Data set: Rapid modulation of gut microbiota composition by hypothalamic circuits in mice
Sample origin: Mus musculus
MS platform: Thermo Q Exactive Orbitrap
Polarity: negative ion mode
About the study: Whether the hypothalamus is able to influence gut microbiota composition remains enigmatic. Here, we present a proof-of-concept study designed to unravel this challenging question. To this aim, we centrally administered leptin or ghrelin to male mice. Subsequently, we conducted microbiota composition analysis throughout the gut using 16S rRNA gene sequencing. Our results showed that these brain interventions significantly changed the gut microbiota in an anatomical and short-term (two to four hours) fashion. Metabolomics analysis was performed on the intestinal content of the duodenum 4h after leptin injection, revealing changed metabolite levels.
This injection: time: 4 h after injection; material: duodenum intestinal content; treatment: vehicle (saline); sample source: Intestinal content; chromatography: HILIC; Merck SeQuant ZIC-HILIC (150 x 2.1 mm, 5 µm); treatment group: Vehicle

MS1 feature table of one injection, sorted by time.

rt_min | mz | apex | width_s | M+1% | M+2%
7.53 | 182.9979 | 2.1e5 | 62 | - | -
7.53 | 193.0724 | 1.9e5 | 10 | - | -
7.53 | 258.0560 | 1.6e5 | 13 | - | -
7.53 | 239.0775 | 1.5e5 | 23 | - | -
7.53 | 185.0231 | 1.5e5 | 23 | - | -
7.53 | 184.9937 | 1.5e5 | 72 | - | -
7.53 | 96.0100 | 1.3e5 | 52 | - | -
7.53 | 124.9562 | 1.3e5 | 65 | - | -
7.53 | 158.0834 | 1.1e5 | 72 | - | -
7.53 | 72.9932 | 9.8e4 | 55 | - | -
7.53 | 160.0627 | 8.7e4 | 49 | - | -
7.53 | 133.0090 | 8.5e4 | 39 | - | -
7.53 | 139.0049 | 8.3e4 | 36 | - | -
7.53 | 262.1293 | 8.2e4 | 13 | - | -
7.53 | 133.0224 | 7.8e4 | 26 | - | -
7.53 | 84.9912 | 7.7e4 | 62 | - | -
7.53 | 177.0415 | 7.5e4 | 33 | - | -
7.53 | 313.2385 | 7.4e4 | 33 | - | -
7.53 | 212.0419 | 7.3e4 | 23 | - | -
7.53 | 282.0546 | 7.1e4 | 16 | - | -
7.53 | 338.0555 | 6.6e4 | 23 | - | -
7.53 | 126.9064 | 6.6e4 | 29 | - | -
7.53 | 255.0121 | 5.7e4 | 26 | - | -
7.53 | 96.9611 | 5.6e4 | 36 | - | -
7.53 | 165.0315 | 4.9e4 | 39 | - | -
7.53 | 129.0318 | 4.7e4 | 20 | - | -
7.53 | 164.0728 | 4.4e4 | 36 | - | -
7.53 | 156.0063 | 4.3e4 | 36 | - | -
7.58 | 128.9343 | 8.0e5 | 46 | - | -
7.58 | 346.0817 | 3.8e5 | 10 | - | -
7.58 | 328.2243 | 3.4e5 | 10 | - | -
7.58 | 187.0386 | 2.7e5 | 10 | - | -
7.58 | 210.9838 | 2.4e5 | 62 | - | -
7.58 | 328.0344 | 1.5e5 | 23 | - | -
7.58 | 159.0674 | 7.9e4 | 33 | - | -
7.58 | 193.0362 | 7.5e4 | 29 | - | -
7.58 | 92.9755 | 7.2e4 | 36 | - | -
7.58 | 338.9723 | 7.0e4 | 23 | - | -
7.58 | 84.0096 | 7.0e4 | 49 | - | -
7.58 | 126.0322 | 6.5e4 | 29 | - | -
